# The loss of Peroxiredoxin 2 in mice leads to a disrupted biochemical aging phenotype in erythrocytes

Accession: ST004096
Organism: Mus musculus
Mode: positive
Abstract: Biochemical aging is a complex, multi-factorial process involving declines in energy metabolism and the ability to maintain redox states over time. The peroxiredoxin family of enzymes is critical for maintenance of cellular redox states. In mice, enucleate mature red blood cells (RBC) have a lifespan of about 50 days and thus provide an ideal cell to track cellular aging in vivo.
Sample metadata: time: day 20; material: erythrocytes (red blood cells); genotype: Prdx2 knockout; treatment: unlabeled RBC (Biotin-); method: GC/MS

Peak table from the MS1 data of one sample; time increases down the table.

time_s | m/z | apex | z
549 | 191.1 | 8.8e4 | -
549 | 86.2 | 7.1e4 | -
550 | 208.2 | 1.4e5 | -
550 | 146.2 | 7.5e4 | -
550 | 116.0 | 1.6e5 | -
550 | 231.2 | 7.9e4 | -
550 | 209.1 | 7.2e4 | -
550 | 116.2 | 2.3e5 | 1
550 | 132.1 | 1.1e5 | -
550 | 188.1 | 9.8e4 | 1
550 | 74.0 | 7.8e4 | -
551 | 146.8 | 1.8e5 | -
552 | 206.7 | 1.7e5 | -
552 | 72.2 | 9.8e4 | -
553 | 341.3 | 8.4e4 | -
553 | 205.4 | 6.3e4 | -
554 | 206.2 | 6.6e4 | -
555 | 146.6 | 1.2e5 | -
556 | 66.1 | 7.1e4 | -
557 | 86.1 | 9.5e4 | -
558 | 67.0 | 6.5e4 | -
558 | 217.4 | 8.4e4 | -
558 | 83.3 | 6.5e4 | -
558 | 133.1 | 2.3e5 | 1
558 | 77.1 | 2.1e5 | -
558 | 71.1 | 1.9e5 | -
558 | 78.1 | 1.8e5 | -
558 | 55.1 | 1.8e5 | -
558 | 57.1 | 1.7e5 | -
558 | 90.0 | 1.5e5 | -
558 | 104.0 | 1.5e5 | -
558 | 69.1 | 1.1e5 | -
558 | 79.2 | 1.0e5 | -
558 | 85.2 | 8.2e4 | -
558 | 70.1 | 8.0e4 | -
558 | 106.0 | 7.4e4 | -
558 | 119.1 | 7.1e4 | -
558 | 105.2 | 2.6e5 | -
558 | 217.8 | 1.8e5 | -
558 | 65.1 | 1.7e5 | -
558 | 133.3 | 1.7e5 | -
558 | 56.1 | 8.7e4 | -
558 | 89.0 | 6.4e4 | -
559 | 193.0 | 7.7e4 | -
560 | 206.6 | 1.1e5 | -
561 | 281.2 | 1.0e5 | -
561 | 209.1 | 1.0e5 | -
561 | 275.9 | 1.5e5 | -
561 | 55.1 | 1.3e5 | -
561 | 131.3 | 1.2e5 | -
561 | 163.1 | 6.6e4 | -
561 | 261.2 | 2.9e5 | -
561 | 165.1 | 2.1e5 | -
561 | 145.2 | 1.9e5 | -
561 | 276.4 | 1.9e5 | -
561 | 189.2 | 1.7e5 | -
561 | 205.2 | 1.5e5 | -
561 | 105.0 | 1.2e5 | 1
561 | 71.2 | 1.1e5 | -
561 | 161.1 | 1.1e5 | -
561 | 220.4 | 1.1e5 | -
561 | 115.0 | 9.8e4 | -
561 | 274.1 | 9.1e4 | -
561 | 179.0 | 8.4e4 | -
561 | 149.1 | 8.3e4 | -
561 | 274.6 | 8.3e4 | -
561 | 56.2 | 8.0e4 | -
561 | 133.2 | 7.9e4 | -
561 | 280.3 | 7.4e4 | -
561 | 116.2 | 7.3e4 | -
561 | 187.1 | 7.0e4 | -
562 | 129.1 | 1.8e5 | -
562 | 131.1 | 1.6e5 | -
562 | 203.1 | 1.3e5 | -
562 | 72.1 | 1.2e5 | -
562 | 146.1 | 1.0e5 | -
562 | 206.2 | 1.0e5 | -
562 | 119.0 | 1.0e5 | -
562 | 90.9 | 1.0e5 | -
562 | 219.3 | 9.1e4 | -
562 | 262.5 | 6.9e4 | -
562 | 130.2 | 6.5e4 | -
562 | 146.6 | 1.6e5 | -
562 | 128.2 | 6.3e4 | -
562 | 76.6 | 8.8e4 | -
564 | 206.2 | 6.6e4 | -
565 | 208.1 | 1.3e5 | -
565 | 130.7 | 7.7e4 | -
565 | 191.1 | 7.6e4 | -
566 | 156.2 | 1.9e5 | -
566 | 84.2 | 1.5e5 | -
566 | 74.0 | 7.8e4 | -
566 | 157.1 | 6.9e4 | -
566 | 69.2 | 7.9e4 | -
566 | 86.2 | 9.3e4 | -
567 | 206.7 | 1.8e5 | -
568 | 128.3 | 1.1e5 | -
568 | 260.3 | 2.4e5 | -
568 | 217.2 | 1.3e5 | -
568 | 129.2 | 1.1e5 | -
568 | 55.1 | 9.0e4 | -
568 | 100.2 | 6.8e4 | -
568 | 205.2 | 6.6e4 | -
568 | 261.2 | 8.7e4 | 1
569 | 72.3 | 1.0e5 | -
569 | 149.1 | 6.9e4 | -
569 | 133.1 | 7.5e4 | -
570 | 86.1 | 1.3e5 | -
571 | 146.3 | 9.4e4 | -
573 | 206.8 | 2.7e5 | -
574 | 206.2 | 9.2e4 | -
574 | 318.3 | 1.6e5 | -
574 | 319.2 | 1.1e5 | -
574 | 146.6 | 1.9e5 | -
574 | 113.1 | 1.2e5 | -
574 | 329.2 | 9.9e4 | -
574 | 126.5 | 7.4e4 | -
574 | 72.0 | 3.1e5 | -
574 | 146.1 | 2.7e5 | -
574 | 211.2 | 2.5e5 | 1
574 | 139.1 | 2.5e5 | 1
574 | 131.0 | 2.1e5 | -
574 | 133.1 | 1.9e5 | 1
574 | 188.2 | 1.8e5 | -
574 | 100.0 | 1.5e5 | -
574 | 345.2 | 1.4e5 | -
574 | 344.3 | 1.3e5 | -
574 | 301.3 | 1.3e5 | -
574 | 202.1 | 1.2e5 | -
574 | 190.2 | 1.2e5 | -
574 | 201.3 | 1.2e5 | -
574 | 127.2 | 1.1e5 | -
574 | 191.2 | 9.5e4 | -
574 | 77.0 | 9.5e4 | -
574 | 200.2 | 9.1e4 | -
574 | 55.1 | 8.9e4 | -
574 | 230.3 | 8.2e4 | -
574 | 145.0 | 8.2e4 | -
574 | 112.1 | 7.3e4 | -
574 | 115.1 | 6.6e4 | -
574 | 186.4 | 6.5e4 | -
574 | 132.1 | 6.4e4 | -
575 | 59.1 | 1.3e5 | -
575 | 209.1 | 9.1e4 | -
575 | 125.3 | 7.0e4 | -
575 | 96.3 | 7.6e4 | -
575 | 96.2 | 8.4e4 | -
576 | 190.7 | 6.6e4 | -
577 | 208.1 | 1.2e5 | -
579 | 148.2 | 6.3e4 | -
580 | 72.8 | 2.4e5 | -
581 | 193.2 | 7.0e4 | -
583 | 78.9 | 7.1e4 | -
583 | 144.4 | 2.9e5 | -
583 | 54.3 | 1.8e5 | -
583 | 242.4 | 1.1e5 | -
583 | 257.1 | 9.7e4 | 1
583 | 107.2 | 6.3e4 | -
584 | 59.1 | 3.1e5 | -
584 | 143.0 | 3.1e5 | -
584 | 268.8 | 3.1e5 | -
584 | 68.2 | 3.1e5 | -
584 | 128.1 | 3.0e5 | -
584 | 243.2 | 2.7e5 | 1
584 | 58.1 | 2.6e5 | -
584 | 187.3 | 2.5e5 | -
584 | 84.1 | 2.3e5 | -
584 | 159.1 | 2.3e5 | 1
584 | 111.1 | 2.1e5 | -
584 | 89.0 | 2.0e5 | -
584 | 105.1 | 1.9e5 | 1
584 | 127.2 | 1.9e5 | -
584 | 54.0 | 1.8e5 | -
584 | 99.0 | 1.7e5 | -
584 | 286.3 | 1.6e5 | -
584 | 53.1 | 1.6e5 | -
584 | 171.1 | 1.6e5 | 1
584 | 267.9 | 1.6e5 | -
584 | 114.3 | 1.5e5 | -
584 | 266.9 | 1.3e5 | -
584 | 126.0 | 1.3e5 | -
584 | 85.4 | 1.2e5 | -
584 | 266.1 | 1.1e5 | -
584 | 112.1 | 1.1e5 | -
584 | 109.0 | 1.1e5 | -
584 | 86.2 | 1.1e5 | -
584 | 93.0 | 1.0e5 | -
584 | 60.1 | 1.0e5 | -
584 | 87.2 | 9.6e4 | -
584 | 157.2 | 8.7e4 | -
584 | 153.2 | 8.5e4 | -
584 | 188.2 | 8.0e4 | -
584 | 126.6 | 7.8e4 | -
584 | 199.4 | 7.6e4 | -
584 | 66.1 | 7.3e4 | -
584 | 121.0 | 7.3e4 | -
584 | 198.8 | 6.7e4 | -
584 | 125.2 | 6.6e4 | -
584 | 226.3 | 6.4e4 | -
584 | 80.1 | 6.3e4 | -
584 | 159.0 | 2.2e5 | -
584 | 144.0 | 2.0e5 | -
584 | 115.5 | 1.9e5 | -
584 | 85.1 | 1.6e5 | -
584 | 82.4 | 1.2e5 | -
584 | 88.2 | 1.1e5 | -
584 | 96.1 | 9.7e4 | -
584 | 94.2 | 9.2e4 | -
584 | 91.0 | 8.8e4 | -
584 | 90.0 | 8.0e4 | -
584 | 65.3 | 6.4e4 | -
585 | 191.1 | 9.2e4 | -
585 | 205.2 | 9.3e4 | -
585 | 356.3 | 6.9e4 | -
585 | 211.0 | 1.8e5 | 1
585 | 148.2 | 1.7e5 | -
585 | 315.1 | 1.3e5 | -
585 | 103.1 | 1.0e5 | -
585 | 285.1 | 9.0e4 | -
585 | 256.2 | 8.2e4 | -
585 | 445.1 | 6.6e4 | -
585 | 101.0 | 1.1e5 | -
585 | 281.2 | 1.0e5 | -
585 | 341.1 | 7.7e4 | -
586 | 209.1 | 7.5e4 | -
586 | 206.1 | 7.1e4 | -
588 | 72.3 | 1.2e5 | -
589 | 341.0 | 6.2e4 | -
589 | 209.2 | 1.1e5 | -
590 | 192.9 | 8.5e4 | -
590 | 331.1 | 3.0e5 | 1
590 | 269.2 | 1.7e5 | 1
590 | 119.3 | 8.8e4 | -
590 | 346.3 | 8.4e4 | -
590 | 91.0 | 6.3e4 | -
590 | 252.2 | 1.6e5 | -
590 | 266.9 | 7.8e4 | -
590 | 197.1 | 6.3e4 | -
591 | 149.2 | 1.4e5 | -
591 | 129.1 | 7.3e4 | -
591 | 257.2 | 7.0e4 | -
591 | 195.2 | 6.8e4 | -
591 | 154.2 | 1.6e5 | -
591 | 133.1 | 1.2e5 | -
591 | 281.1 | 1.1e5 | -
591 | 131.1 | 9.1e4 | -
591 | 146.2 | 8.9e4 | -
591 | 100.2 | 8.4e4 | -
591 | 203.3 | 8.2e4 | -
591 | 114.0 | 6.9e4 | -
591 | 145.4 | 6.7e4 | -
591 | 56.1 | 6.5e4 | -
591 | 245.2 | 2.4e5 | 1
591 | 72.1 | 1.4e5 | -
591 | 128.1 | 1.3e5 | -
591 | 126.1 | 9.9e4 | -
591 | 83.1 | 7.1e4 | -
591 | 145.1 | 7.0e4 | -
591 | 153.7 | 6.8e4 | -
591 | 229.4 | 6.8e4 | -
591 | 300.8 | 6.8e4 | -
591 | 59.1 | 6.4e4 | -
591 | 148.1 | 1.1e5 | -
591 | 218.2 | 8.7e4 | -
591 | 115.6 | 6.7e4 | -
591 | 347.3 | 6.4e4 | -
592 | 298.4 | 1.1e5 | -
592 | 299.2 | 1.1e5 | -
592 | 315.2 | 8.9e4 | -
592 | 387.3 | 6.6e4 | -
592 | 211.0 | 6.3e4 | -
592 | 76.2 | 6.5e4 | -
592 | 206.7 | 2.8e5 | -
592 | 208.9 | 6.4e4 | -
593 | 145.9 | 7.3e4 | -
594 | 299.1 | 2.2e5 | -
594 | 172.2 | 7.9e4 | -
594 | 188.2 | 1.2e5 | 1
594 | 174.2 | 9.6e4 | -
595 | 193.1 | 8.2e4 | -
595 | 148.3 | 8.4e4 | -
596 | 72.5 | 1.3e5 | -
596 | 209.2 | 1.1e5 | -
598 | 206.3 | 6.5e4 | -
599 | 76.2 | 7.9e4 | -
599 | 194.2 | 8.8e4 | -
599 | 312.2 | 1.7e5 | 1
599 | 237.2 | 6.2e4 | -
601 | 281.2 | 1.2e5 | -
602 | 208.1 | 1.2e5 | -
602 | 296.9 | 9.6e4 | -
602 | 315.2 | 2.4e5 | -
602 | 77.0 | 1.6e5 | -
602 | 341.2 | 1.4e5 | 1
602 | 238.1 | 1.3e5 | 1
602 | 99.2 | 1.3e5 | -
602 | 298.3 | 1.1e5 | -
602 | 303.2 | 1.1e5 | -
602 | 459.1 | 1.1e5 | -
602 | 196.2 | 9.2e4 | -
602 | 222.2 | 8.9e4 | -
602 | 330.0 | 7.4e4 | -
602 | 114.8 | 6.7e4 | -
602 | 355.4 | 6.6e4 | -
602 | 283.1 | 6.5e4 | -
602 | 156.2 | 6.5e4 | -
602 | 117.1 | 2.6e5 | -
602 | 215.2 | 2.5e5 | -
602 | 127.1 | 2.3e5 | -
602 | 224.2 | 2.3e5 | -
602 | 102.1 | 2.1e5 | -
602 | 212.1 | 2.1e5 | -
602 | 191.2 | 2.0e5 | -
602 | 116.2 | 2.0e5 | -
602 | 145.2 | 1.9e5 | -
602 | 160.1 | 1.9e5 | -
602 | 213.1 | 1.9e5 | -
602 | 203.2 | 1.8e5 | -
602 | 328.2 | 1.8e5 | 1
602 | 115.1 | 1.7e5 | -
602 | 210.2 | 1.7e5 | -
602 | 91.1 | 1.6e5 | -
602 | 144.2 | 1.6e5 | -
602 | 98.6 | 1.6e5 | -
602 | 57.1 | 1.4e5 | -
602 | 90.2 | 1.3e5 | -
602 | 223.2 | 1.2e5 | -
602 | 134.1 | 1.1e5 | -
602 | 209.1 | 1.0e5 | -
602 | 143.1 | 1.0e5 | -
602 | 63.1 | 1.0e5 | -
602 | 129.1 | 9.7e4 | -
602 | 356.3 | 9.4e4 | -
602 | 119.0 | 9.2e4 | -
602 | 316.2 | 9.2e4 | -
602 | 56.2 | 9.1e4 | -
602 | 193.2 | 8.7e4 | -
602 | 214.0 | 8.6e4 | -
602 | 118.1 | 8.6e4 | -
602 | 135.0 | 7.9e4 | -
602 | 158.1 | 7.8e4 | -
602 | 164.1 | 6.6e4 | -
602 | 128.1 | 6.6e4 | -
602 | 313.5 | 6.3e4 | -
602 | 317.3 | 6.2e4 | -
603 | 58.1 | 2.7e5 | -
603 | 130.5 | 2.2e5 | -
603 | 89.2 | 1.8e5 | -
603 | 70.0 | 1.4e5 | -
603 | 86.2 | 1.4e5 | -
603 | 202.8 | 1.3e5 | -
603 | 214.4 | 1.1e5 | -
603 | 176.1 | 1.1e5 | -
603 | 174.0 | 1.1e5 | -
603 | 189.1 | 1.0e5 | -
603 | 192.1 | 8.4e4 | -
603 | 153.1 | 7.9e4 | -
603 | 55.1 | 7.3e4 | -
603 | 61.0 | 6.6e4 | -
603 | 138.0 | 6.4e4 | -
603 | 70.9 | 1.6e5 | -
603 | 208.2 | 1.2e5 | -
603 | 163.3 | 9.1e4 | -
604 | 96.1 | 6.7e4 | -
604 | 206.4 | 1.2e5 | -
605 | 265.2 | 2.0e5 | -
605 | 266.2 | 8.1e4 | -
605 | 280.4 | 6.3e4 | -
606 | 69.1 | 1.0e5 | -
606 | 209.1 | 8.3e4 | -
607 | 361.2 | 9.8e4 | -
607 | 256.3 | 8.5e4 | -
607 | 72.1 | 1.6e5 | -
607 | 271.2 | 1.4e5 | -
607 | 229.1 | 1.3e5 | -
607 | 362.1 | 8.4e4 | -
607 | 230.2 | 7.8e4 | -
607 | 273.2 | 2.4e5 | 1
607 | 241.2 | 1.6e5 | 1
607 | 217.2 | 8.0e4 | -
607 | 330.3 | 6.3e4 | -
608 | 272.7 | 2.0e5 | -
608 | 173.2 | 1.4e5 | -
608 | 148.1 | 1.3e5 | -
608 | 131.1 | 1.2e5 | -
608 | 149.1 | 8.9e4 | -
608 | 204.0 | 7.9e4 | -
608 | 200.2 | 2.0e5 | 1
608 | 213.8 | 1.2e5 | -
608 | 141.3 | 1.1e5 | -
608 | 216.2 | 1.1e5 | -
608 | 214.4 | 8.8e4 | -
608 | 146.1 | 8.7e4 | -
608 | 86.1 | 8.6e4 | -
608 | 130.2 | 8.4e4 | -
608 | 100.0 | 6.8e4 | -
608 | 67.1 | 6.4e4 | -
608 | 221.3 | 6.2e4 | -
608 | 59.1 | 8.9e4 | -
608 | 172.1 | 8.0e4 | -
